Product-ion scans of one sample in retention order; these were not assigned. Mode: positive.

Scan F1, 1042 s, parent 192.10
Dominant (>70%): 77.037, 133.046
Major (30-70%): 131.084
Minor (10-30%): 74.029

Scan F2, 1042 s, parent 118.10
Dominant (>70%): 58.065
Major (30-70%): 76.931
Minor (10-30%): 59.074, 61.926, 72.936, 89.937
Trace (<10%): 59.929, 116.054

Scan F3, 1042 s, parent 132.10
Dominant (>70%): 62.929
Major (30-70%): 90.903
Minor (10-30%): 72.937, 103.956
Trace (<10%): 61.927

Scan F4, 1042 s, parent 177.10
Dominant (>70%): 94.899, 135.923
Major (30-70%): 135.933
Minor (10-30%): 57.934, 65.044, 80.065, 91.049, 91.055, 107.083, 107.096, 115.056, 116.064, 121.028, 135.115, 149.024
Trace (<10%): 54.942, 59.924, 59.929, 65.035, 77.036, 79.052, 93.071, 115.062, 121.107, 131.087

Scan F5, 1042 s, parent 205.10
Dominant (>70%): 145.102
Major (30-70%): 123.081, 187.110
Minor (10-30%): 91.055, 95.082, 105.068, 115.057, 117.069, 127.053, 128.061, 129.068, 131.084, 141.069, 143.087, 159.111, 169.098, 169.109
Trace (<10%): 65.037, 67.058, 77.043, 79.055, 116.062, 117.076, 118.067, 125.059, 131.015, 131.092, 163.080

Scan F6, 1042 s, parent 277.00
Dominant (>70%): 137.963
Major (30-70%): 151.145, 205.175, 259.131
Minor (10-30%): 231.087

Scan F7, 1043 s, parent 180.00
Dominant (>70%): 134.095, 152.057

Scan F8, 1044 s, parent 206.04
Dominant (>70%): 131.081
Major (30-70%): 73.028

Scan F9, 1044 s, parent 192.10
Dominant (>70%): 119.961, 133.047
Minor (10-30%): 81.068

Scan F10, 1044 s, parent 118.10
Dominant (>70%): 58.066
Minor (10-30%): 59.072, 61.928, 72.937
Trace (<10%): 59.928, 76.933

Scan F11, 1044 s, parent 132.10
Dominant (>70%): 62.928
Minor (10-30%): 90.903, 103.953, 103.963
Trace (<10%): 61.927, 102.956

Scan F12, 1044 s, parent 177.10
Dominant (>70%): 94.900, 135.928
Major (30-70%): 149.025
Minor (10-30%): 57.935, 67.053, 77.037, 98.964, 121.028, 121.103, 128.061, 135.919
Trace (<10%): 59.930, 93.071, 107.081

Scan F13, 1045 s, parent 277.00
Dominant (>70%): 231.093
Major (30-70%): 69.072, 93.066
Minor (10-30%): 149.135

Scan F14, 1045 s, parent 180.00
Dominant (>70%): 108.049
Minor (10-30%): 96.899, 108.078, 138.965

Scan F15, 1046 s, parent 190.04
Dominant (>70%): 58.943

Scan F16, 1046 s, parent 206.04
Dominant (>70%): 159.589

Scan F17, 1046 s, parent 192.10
Dominant (>70%): 105.064
Minor (10-30%): 59.932

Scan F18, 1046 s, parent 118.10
Dominant (>70%): 58.064
Major (30-70%): 59.929
Minor (10-30%): 59.073, 61.927, 72.942, 76.932
Trace (<10%): 55.933, 71.930, 72.934, 89.937

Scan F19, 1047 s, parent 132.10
Dominant (>70%): 62.928
Major (30-70%): 90.903, 103.957
Trace (<10%): 61.926, 63.928, 86.095

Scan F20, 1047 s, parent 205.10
Dominant (>70%): 91.053, 123.080, 149.025
Major (30-70%): 117.078, 128.070, 129.075, 130.078, 187.156
Minor (10-30%): 117.069, 145.098

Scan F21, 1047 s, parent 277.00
Dominant (>70%): 275.186
Major (30-70%): 135.924, 173.044, 233.207
Minor (10-30%): 51.942, 56.963, 87.048, 203.162
Trace (<10%): 145.084

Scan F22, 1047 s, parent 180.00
Dominant (>70%): 73.030

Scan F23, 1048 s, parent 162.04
Dominant (>70%): 73.028
Major (30-70%): 116.070
Minor (10-30%): 70.063, 99.973, 146.104
Trace (<10%): 98.958, 132.083

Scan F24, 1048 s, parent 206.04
Dominant (>70%): 73.028

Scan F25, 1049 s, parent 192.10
Dominant (>70%): 150.086

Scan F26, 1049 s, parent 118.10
Dominant (>70%): 58.064
Major (30-70%): 76.932
Minor (10-30%): 59.073, 59.929, 61.926, 72.937
Trace (<10%): 58.891, 59.936

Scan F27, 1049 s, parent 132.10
Dominant (>70%): 62.928
Major (30-70%): 55.934, 90.903, 103.956

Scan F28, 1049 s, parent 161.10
Dominant (>70%): 119.081, 146.084
Major (30-70%): 105.070, 115.052

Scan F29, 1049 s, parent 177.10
Dominant (>70%): 135.925
Major (30-70%): 94.900
Minor (10-30%): 65.035, 79.053, 91.053, 93.071, 126.965, 128.962, 135.119, 149.025, 149.139
Trace (<10%): 59.930, 121.100

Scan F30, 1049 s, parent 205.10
Dominant (>70%): 123.080, 149.020
Major (30-70%): 115.050, 143.083, 177.093
Minor (10-30%): 131.088
Trace (<10%): 77.040

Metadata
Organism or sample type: Mus musculus
Instrument: ABI Sciex 5600 TripleTOF
Study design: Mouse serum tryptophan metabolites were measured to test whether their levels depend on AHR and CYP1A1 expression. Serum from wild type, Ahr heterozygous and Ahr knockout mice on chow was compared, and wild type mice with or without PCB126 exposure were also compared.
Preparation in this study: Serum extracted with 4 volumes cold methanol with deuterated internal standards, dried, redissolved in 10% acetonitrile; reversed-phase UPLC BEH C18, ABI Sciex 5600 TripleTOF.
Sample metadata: material: serum; genotype: wild type; treatment: untreated control; chromatography: Reversed phase; ACQUITY UPLC BEH C18 (100 x 2.1mm,1.7um)
Title: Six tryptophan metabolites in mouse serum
